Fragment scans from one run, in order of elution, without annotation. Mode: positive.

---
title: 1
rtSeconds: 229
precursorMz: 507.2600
mz_values: [70.032,84.014,84.049,86.066,102.026,104.024,110.043,116.044,120.054,127.059,129.077,130.041,136.051,147.089,155.060,156.053,169.113,175.069,183.127,195.093,197.109,203.067,211.127,217.117,226.138,227.087,229.139,231.108,244.151,245.112,266.147,377.190,389.213,395.198,504.265,505.264]
intensity_values: [43,17,30,25,15,27,74,100,58,17,99,38,69,22,19,20,37,44,22,14,21,15,17,25,84,44,15,40,21,24,35,15,15,14,39,28]

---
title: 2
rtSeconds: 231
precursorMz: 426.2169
mz_values: [70.032,72.048,84.013,84.049,86.065,110.043,111.048,120.054,129.077,136.051,138.044,140.046,156.054,156.079,159.069,166.041,195.069,196.072,207.104,211.103,211.128,217.089,226.136,228.131,231.107,232.153,235.103,244.112,244.152,253.116,266.109,266.146,286.152,309.160,327.171,365.195]
intensity_values: [31,10,9,38,31,86,14,42,39,20,13,12,57,9,9,15,100,13,15,13,12,11,11,10,32,26,33,12,9,21,9,11,13,9,11,9]

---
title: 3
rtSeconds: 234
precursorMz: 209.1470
mz_values: [69.011,70.031,81.013,82.021,83.028,95.030,98.031,110.045,125.081,126.084,138.103,147.068,148.076,149.084,154.051,167.096,179.097,191.136,209.147]
intensity_values: [3,1,2,15,2,1,1,1,100,6,2,1,1,3,2,13,2,1,15]

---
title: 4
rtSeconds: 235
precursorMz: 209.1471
mz_values: [69.012,70.032,81.013,82.021,83.027,98.031,109.048,110.044,114.066,125.081,126.085,138.103,147.068,149.084,154.050,167.096,179.097,183.128,191.135,209.147]
intensity_values: [2,2,2,14,2,2,2,2,1,100,6,2,1,4,3,13,1,1,1,14]

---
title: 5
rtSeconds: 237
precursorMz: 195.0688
mz_values: [69.010,70.032,81.012,83.029,98.030,109.012,110.043,111.028,111.046,123.016,124.086,132.932,138.042,139.042,153.043,154.051,169.113,195.068]
intensity_values: [1,3,1,10,4,4,30,1,2,16,2,1,100,4,1,4,1,26]

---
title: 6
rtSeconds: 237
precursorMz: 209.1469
mz_values: [69.010,70.031,81.013,82.021,83.028,84.051,86.066,93.015,98.031,109.049,110.044,114.064,122.057,123.027,125.081,126.084,134.032,137.047,138.103,147.065,149.083,153.044,154.051,156.054,165.115,167.097,179.097,183.129,191.135,192.141,194.099,209.146]
intensity_values: [4,5,2,16,4,1,3,1,11,1,6,4,1,1,100,3,1,1,9,2,2,1,10,1,2,10,1,4,2,1,2,17]

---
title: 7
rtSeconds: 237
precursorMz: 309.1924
mz_values: [70.031,74.027,83.029,84.015,84.051,86.065,91.022,93.013,98.948,107.057,110.043,111.049,112.060,120.053,122.043,129.077,134.051,136.056,139.060,143.057,155.058,156.060,162.082,166.999,175.097,176.101,185.086,192.058,199.013,207.168,208.081,225.129,231.110,267.131,307.171,309.193]
intensity_values: [18,7,6,9,9,11,5,8,9,7,66,6,20,17,8,13,5,6,6,8,14,9,7,8,13,7,5,6,6,8,6,5,26,6,6,100]

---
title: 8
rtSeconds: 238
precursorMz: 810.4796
mz_values: [70.032,86.065,129.076,183.129,184.132,211.127,212.129,229.138,230.141,231.097,231.144,296.223,308.187,324.217,341.176,342.228,344.186,372.184,373.187,439.287,440.289,441.245,442.249,469.240,470.244,471.245,552.371,554.331,555.332,582.326,583.329]
intensity_values: [9,7,1,43,5,11,1,100,13,1,2,1,1,2,1,2,2,14,3,15,4,6,2,32,8,2,1,6,3,8,4]

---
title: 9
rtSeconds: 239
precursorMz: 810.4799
mz_values: [70.032,84.013,86.065,110.043,115.060,129.076,136.050,183.129,184.133,211.126,229.138,230.141,231.099,231.142,296.221,308.186,324.219,341.177,342.229,343.167,344.186,345.196,372.184,373.188,439.285,440.293,441.244,442.247,469.239,470.243,471.247,552.367,554.331,555.335,582.326,583.332]
intensity_values: [10,1,8,1,1,2,1,44,7,12,100,12,1,2,3,2,1,2,2,1,2,1,15,4,15,4,6,2,31,8,2,2,4,2,6,3]

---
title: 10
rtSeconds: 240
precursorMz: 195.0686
mz_values: [69.011,70.031,81.013,82.021,83.029,98.032,109.012,110.043,111.028,111.047,123.016,124.085,132.932,138.042,139.046,150.947,154.051,195.068]
intensity_values: [2,4,2,1,7,3,6,28,1,2,18,2,1,100,4,1,4,22]

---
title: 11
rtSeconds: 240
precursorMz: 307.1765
mz_values: [67.020,70.031,84.049,86.064,93.014,95.019,98.947,103.027,110.043,111.047,112.058,120.054,121.003,121.075,122.045,123.061,127.064,129.078,130.039,135.093,136.053,146.036,150.110,162.084,167.096,176.097,186.110,195.092,211.133,226.140,231.106,235.102,237.115,305.189,307.176]
intensity_values: [4,18,19,3,5,3,4,6,43,6,6,12,12,4,5,3,5,13,8,5,5,5,3,4,4,5,5,4,4,3,17,3,4,3,100]

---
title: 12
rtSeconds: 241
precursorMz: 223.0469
mz_values: [73.013,81.039,91.026,95.055,109.072,110.044,116.991,118.971,119.062,120.055,121.073,136.985,151.001,152.983,156.057,169.012,170.013,176.967,180.962,189.005,190.981,191.982,192.984,194.977,195.069,196.956,196.997,198.974,207.014,208.013,208.994,209.994,210.991,211.991,214.970]
intensity_values: [3,3,4,2,2,8,2,2,2,2,2,2,10,2,2,11,2,2,3,5,55,14,2,6,2,8,2,5,52,5,100,11,9,2,5]

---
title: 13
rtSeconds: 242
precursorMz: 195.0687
mz_values: [69.011,70.031,81.013,83.029,98.031,108.029,109.013,110.044,111.027,111.048,123.016,124.018,124.086,136.028,138.042,139.045,154.051,195.069]
intensity_values: [2,4,1,8,3,1,4,33,2,1,18,1,2,1,100,5,5,25]

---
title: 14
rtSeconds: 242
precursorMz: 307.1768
mz_values: [70.031,84.014,84.049,91.025,95.031,98.946,103.026,110.043,112.058,115.060,120.055,121.004,129.076,130.037,135.068,136.051,139.060,140.058,147.088,148.062,155.060,156.056,157.084,162.081,163.071,167.060,175.101,176.094,193.012,197.088,205.124,213.036,226.141,231.109,254.145,307.176]
intensity_values: [26,4,22,4,6,7,6,63,10,6,25,7,17,4,4,5,5,6,4,4,4,4,6,4,5,6,4,7,4,5,4,5,5,9,7,100]

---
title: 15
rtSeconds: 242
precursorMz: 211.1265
mz_values: [70.031,81.013,82.020,82.036,83.029,86.066,93.014,98.030,110.044,111.045,114.064,125.082,134.035,137.044,138.104,140.027,142.040,152.048,153.043,154.052,155.055,155.135,156.053,162.081,166.048,167.041,167.095,168.046,169.054,170.058,183.129,185.049,192.050,193.057,194.061,211.127]
intensity_values: [49,5,12,5,16,13,20,29,100,6,18,42,5,5,36,8,6,5,9,40,7,6,19,8,7,14,9,7,61,8,14,12,6,63,5,39]

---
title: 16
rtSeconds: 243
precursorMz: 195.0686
mz_values: [69.011,70.032,81.014,82.022,83.029,93.014,97.011,98.031,109.011,110.044,111.027,123.017,124.022,124.087,132.933,138.042,139.045,154.050,169.113,195.069]
intensity_values: [2,3,1,1,8,1,2,4,6,29,2,18,1,1,1,100,6,6,1,24]

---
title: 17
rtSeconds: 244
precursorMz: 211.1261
mz_values: [70.031,72.011,81.012,82.021,83.029,86.067,93.015,95.031,96.053,98.031,109.047,110.044,112.056,114.064,125.082,126.084,130.040,135.069,138.104,140.024,153.043,154.051,155.054,156.053,162.083,167.041,167.098,169.054,183.128,185.052,193.057,194.060,194.098,209.110,209.145,211.127]
intensity_values: [49,8,5,9,16,16,16,11,5,41,7,100,5,15,51,5,5,5,31,7,12,45,6,12,8,8,5,63,7,9,44,5,5,6,9,34]

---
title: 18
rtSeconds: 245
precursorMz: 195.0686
mz_values: [69.011,70.032,83.029,98.031,109.012,110.043,111.028,123.017,124.086,130.039,138.041,139.045,153.045,154.050,195.069]
intensity_values: [2,2,6,3,5,29,1,16,1,1,100,4,1,4,26]

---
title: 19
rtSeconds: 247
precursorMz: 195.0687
mz_values: [70.032,83.029,98.031,109.011,110.043,111.027,123.017,124.086,136.027,138.042,139.045,154.051,195.068]
intensity_values: [3,8,2,5,28,2,14,2,1,100,4,5,25]

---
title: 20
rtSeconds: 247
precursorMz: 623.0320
mz_values: [269.925,287.935,289.931,290.916,311.938,323.208,329.949,331.944,333.940,351.951,353.947,373.955,393.963,395.959,413.970,415.966,455.983,457.977,475.990,477.985,478.983,540.003,541.006,558.013,623.031]
intensity_values: [5,4,6,5,4,9,4,11,4,9,5,5,25,4,14,13,19,6,22,38,4,100,9,32,82]

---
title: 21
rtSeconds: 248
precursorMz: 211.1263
mz_values: [70.032,72.011,82.020,83.029,86.066,93.014,93.040,98.031,110.043,111.047,111.999,114.063,122.056,125.081,127.062,130.041,133.074,134.035,135.068,136.025,137.046,138.103,140.119,150.044,152.048,153.041,154.050,155.054,155.130,156.054,162.080,166.099,167.131,183.130,209.144,211.125]
intensity_values: [32,11,18,20,22,20,4,38,100,5,5,19,4,33,5,8,5,4,6,6,5,31,5,6,6,8,46,8,5,7,9,11,6,12,6,23]

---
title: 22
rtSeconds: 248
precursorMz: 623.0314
mz_values: [125.965,245.922,247.918,269.924,274.920,287.935,289.931,290.916,291.927,309.940,311.937,323.208,329.948,331.944,333.939,349.955,351.951,353.946,373.956,393.963,395.960,411.976,413.970,415.966,455.982,457.977,475.988,477.985,478.981,540.004,541.005,558.015,623.030]
intensity_values: [5,3,4,6,4,5,8,5,5,3,3,4,6,14,5,4,10,5,5,27,4,3,17,15,23,7,24,40,4,100,10,32,78]

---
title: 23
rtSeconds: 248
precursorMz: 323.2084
mz_values: [70.032,71.035,84.013,84.050,86.065,93.014,98.945,110.043,112.060,116.044,120.053,122.052,129.075,130.038,132.053,137.081,138.039,155.067,157.084,162.014,164.091,166.042,167.096,176.099,183.131,186.109,194.064,195.067,231.108,232.108,237.127,248.105,249.087,278.171,321.188,323.209]
intensity_values: [31,6,25,19,10,16,8,100,8,12,19,6,20,10,9,6,8,8,7,8,8,10,7,11,8,8,14,11,43,8,7,7,6,8,8,53]

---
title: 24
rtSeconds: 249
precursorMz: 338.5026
mz_values: [70.032,84.013,84.049,110.043,111.046,116.043,120.054,129.076,130.061,136.054,144.056,147.089,155.065,167.098,168.090,181.059,184.087,195.067,195.090,199.068,203.096,217.116,225.128,226.136,227.066,240.114,244.150,245.153,248.135,249.117,266.150,292.973,313.176,321.163,323.180,336.235]
intensity_values: [16,8,19,100,8,4,18,31,16,6,9,18,5,5,6,6,5,5,6,11,5,19,12,10,7,6,36,8,5,9,13,9,9,7,4,5]

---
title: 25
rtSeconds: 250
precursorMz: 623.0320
mz_values: [125.965,269.923,287.936,289.931,290.916,291.926,311.937,329.947,331.944,333.939,349.955,351.951,352.936,353.945,373.957,393.963,395.958,413.970,415.967,455.983,457.978,475.989,477.985,478.983,540.004,541.007,558.015,559.021,623.031]
intensity_values: [4,4,4,8,4,5,4,4,11,4,4,9,4,5,5,24,4,14,12,20,6,20,41,4,100,10,32,3,81]

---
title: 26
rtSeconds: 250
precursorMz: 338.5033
mz_values: [70.032,83.028,84.050,86.066,93.014,98.945,110.043,112.059,120.054,129.077,130.038,130.062,139.098,144.057,147.089,155.068,159.067,165.053,167.097,168.091,175.094,184.086,195.095,209.112,217.114,225.125,226.115,226.135,231.110,240.113,244.150,248.136,256.947,266.151,274.959,292.972]
intensity_values: [20,5,25,8,5,7,100,5,15,28,5,16,6,8,21,7,5,5,7,7,5,6,6,5,10,10,5,11,7,8,30,8,5,9,7,15]

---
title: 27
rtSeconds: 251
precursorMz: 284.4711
mz_values: [70.032,84.052,93.014,95.057,107.057,110.044,111.047,112.060,115.059,120.055,129.079,130.039,130.060,138.043,145.031,148.059,149.109,152.045,156.053,159.093,162.081,167.073,169.076,176.101,185.085,193.091,207.105,211.101,212.102,217.091,228.129,231.109,235.104,236.105,253.116,254.115]
intensity_values: [13,9,7,5,6,100,10,9,9,6,6,6,4,8,5,5,5,5,39,4,15,4,12,5,11,4,8,48,7,7,14,6,27,4,5,5]

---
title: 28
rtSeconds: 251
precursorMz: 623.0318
mz_values: [269.924,287.936,289.931,290.916,291.926,309.941,311.937,329.948,331.943,333.939,349.954,351.951,352.937,353.946,373.957,391.967,393.963,395.958,413.971,415.966,455.983,457.977,475.990,477.985,478.982,540.003,541.006,558.015,559.017,623.032]
intensity_values: [5,5,8,4,4,4,4,5,14,5,4,9,3,5,4,3,25,4,16,14,21,8,24,37,4,100,9,34,4,75]

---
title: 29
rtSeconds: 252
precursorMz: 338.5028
mz_values: [70.031,84.050,86.065,98.946,102.027,110.043,112.060,120.054,129.077,130.061,136.052,139.097,144.055,147.089,153.067,155.068,156.054,167.095,195.062,205.078,217.115,225.124,226.110,231.107,240.112,244.150,245.116,248.136,249.120,256.950,266.146,274.964,292.976,313.172,321.163,336.243]
intensity_values: [13,21,4,6,6,100,5,23,30,19,5,7,5,21,5,6,5,6,5,5,8,8,5,9,7,28,4,8,7,5,6,4,9,9,6,5]

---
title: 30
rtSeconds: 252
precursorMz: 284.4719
mz_values: [70.032,84.050,86.065,93.015,95.031,95.056,98.946,110.043,111.046,112.059,115.059,120.054,121.074,123.089,129.077,140.058,141.079,152.051,154.136,156.055,162.079,169.081,173.110,177.101,185.083,207.105,211.103,217.092,228.130,229.177,231.109,235.102,236.105,249.127,253.115,266.160]
intensity_values: [20,4,4,5,7,7,4,100,11,6,5,7,4,4,4,4,5,6,4,33,14,6,6,4,11,9,37,8,12,5,6,26,6,8,6,4]

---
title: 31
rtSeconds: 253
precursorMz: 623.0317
mz_values: [125.966,267.929,269.923,287.935,289.930,290.915,291.926,309.940,311.937,329.948,331.944,333.938,351.951,353.946,373.957,391.968,393.963,395.960,413.970,415.967,455.983,457.977,475.990,477.984,540.003,541.007,558.015,623.031]
intensity_values: [5,4,5,5,8,6,4,4,5,4,15,4,11,5,5,4,23,4,17,15,21,7,23,40,100,11,32,81]

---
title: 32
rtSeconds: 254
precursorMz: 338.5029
mz_values: [70.032,83.028,84.050,96.051,110.044,115.060,120.055,129.077,130.060,138.041,147.090,156.057,161.082,167.095,168.092,181.113,217.115,221.122,226.111,226.137,231.109,235.114,240.114,244.151,245.113,245.151,248.137,249.120,266.147,274.141,292.974,296.154,313.177,331.106,336.209,336.242]
intensity_values: [25,5,25,7,100,5,19,44,15,4,33,7,9,5,4,5,15,6,7,10,7,7,8,34,5,6,10,7,10,6,7,5,7,8,5,4]

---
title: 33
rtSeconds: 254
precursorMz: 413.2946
mz_values: [70.032,82.034,84.013,84.049,86.067,93.015,98.065,100.047,110.044,111.047,115.060,116.043,120.054,126.065,127.061,129.077,140.084,142.062,143.065,144.077,158.094,176.100,183.129,195.066,231.107,241.140,242.140,254.196,255.200,256.208,270.230,301.161,333.202,351.135,411.196,413.294]
intensity_values: [4,2,1,3,3,1,1,3,5,1,1,1,5,1,1,3,1,79,9,3,4,1,1,2,2,23,4,100,21,3,2,4,1,1,1,9]

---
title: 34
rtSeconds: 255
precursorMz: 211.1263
mz_values: [70.031,72.009,81.013,82.022,83.029,86.065,93.015,95.030,95.057,98.030,108.041,110.044,111.046,114.064,120.055,121.051,122.057,125.081,126.087,127.060,134.068,137.044,138.104,143.055,152.049,153.044,154.051,155.054,155.130,156.055,162.082,163.102,164.109,169.056,183.128,211.128]
intensity_values: [72,9,10,12,13,20,23,11,6,64,6,100,8,21,7,12,13,54,6,6,5,10,42,5,6,6,54,5,7,9,12,9,7,9,29,45]

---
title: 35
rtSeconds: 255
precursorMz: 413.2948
mz_values: [70.031,72.047,82.034,84.014,84.049,86.066,100.046,110.043,120.054,126.066,129.077,142.062,143.065,144.078,155.059,158.094,166.038,231.106,241.139,242.140,254.196,255.200,256.207,301.163,337.193,355.208,413.294]
intensity_values: [5,1,3,1,2,2,2,6,3,2,2,86,8,4,1,3,1,1,22,3,100,23,2,5,2,1,7]

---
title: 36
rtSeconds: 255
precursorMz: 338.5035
mz_values: [70.032,83.028,84.012,84.049,86.066,96.048,98.947,104.023,110.043,111.049,112.057,120.054,121.057,122.043,129.076,130.062,139.099,147.089,155.070,156.055,161.081,167.099,168.093,175.100,181.113,217.115,226.137,231.108,240.113,244.150,266.150,274.136,274.965,292.970,313.173,331.108]
intensity_values: [15,6,7,26,8,6,5,5,100,8,5,17,7,5,29,20,6,20,9,4,4,5,9,6,6,16,9,4,8,40,7,4,10,6,9,5]

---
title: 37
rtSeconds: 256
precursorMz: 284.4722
mz_values: [70.032,83.028,84.052,93.015,98.946,110.044,111.046,112.059,116.043,129.078,136.054,138.043,152.049,155.067,156.054,157.056,157.086,162.079,166.038,167.091,169.073,176.098,185.082,186.104,194.071,207.104,208.110,211.101,212.099,217.091,228.128,232.101,235.102,249.131,253.115,254.144]
intensity_values: [11,5,6,8,5,100,8,7,4,4,4,4,8,4,45,9,4,5,4,4,6,6,7,4,5,16,5,33,4,9,6,4,21,4,11,4]

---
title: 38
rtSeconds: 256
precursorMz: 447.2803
mz_values: [70.031,82.033,84.049,86.066,100.047,110.044,120.054,129.078,132.056,142.062,143.065,144.077,178.066,254.197,255.201,256.208,259.153,275.125,276.130,335.149,337.200,355.208,373.217,447.279]
intensity_values: [6,2,2,2,3,4,2,3,5,83,8,5,2,100,18,4,2,15,3,2,2,1,2,6]

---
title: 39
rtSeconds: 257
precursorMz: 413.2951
mz_values: [70.032,82.034,84.050,86.066,98.945,100.048,110.043,115.061,120.055,126.065,129.077,136.050,142.062,143.066,144.078,155.057,157.084,167.075,183.131,226.105,241.140,242.143,254.197,255.199,256.213,266.140,319.183,320.189,335.158,337.195,338.199,355.205,356.208,369.190,373.216,413.294]
intensity_values: [8,5,11,5,3,2,13,3,8,6,9,4,88,5,18,3,3,3,2,2,24,4,100,19,9,10,14,4,3,21,5,25,3,3,15,8]

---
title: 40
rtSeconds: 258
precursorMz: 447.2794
mz_values: [70.032,82.034,84.051,86.067,110.043,115.060,120.055,126.065,129.076,136.051,139.064,142.062,143.064,144.079,167.073,176.052,178.067,188.064,195.070,226.138,231.108,254.197,255.201,256.210,259.156,260.159,275.126,276.129,319.184,335.150,337.193,353.186,355.201,373.216,374.217,447.280]
intensity_values: [5,3,2,5,9,2,11,3,8,4,3,91,6,9,3,3,3,3,2,3,3,100,26,6,7,3,22,5,6,5,5,3,8,6,2,8]

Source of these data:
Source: Paenibacillus
MS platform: impact HD
Preparation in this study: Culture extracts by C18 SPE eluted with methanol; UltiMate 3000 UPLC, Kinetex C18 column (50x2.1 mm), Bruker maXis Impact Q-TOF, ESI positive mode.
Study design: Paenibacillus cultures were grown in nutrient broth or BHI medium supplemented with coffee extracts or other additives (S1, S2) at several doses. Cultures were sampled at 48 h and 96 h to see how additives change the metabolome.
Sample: material: bacterial culture extract; medium: Nutrient Broth; time: 48 h
Data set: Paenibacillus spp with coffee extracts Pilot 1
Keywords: Paenibacillus, Coffee
Accession: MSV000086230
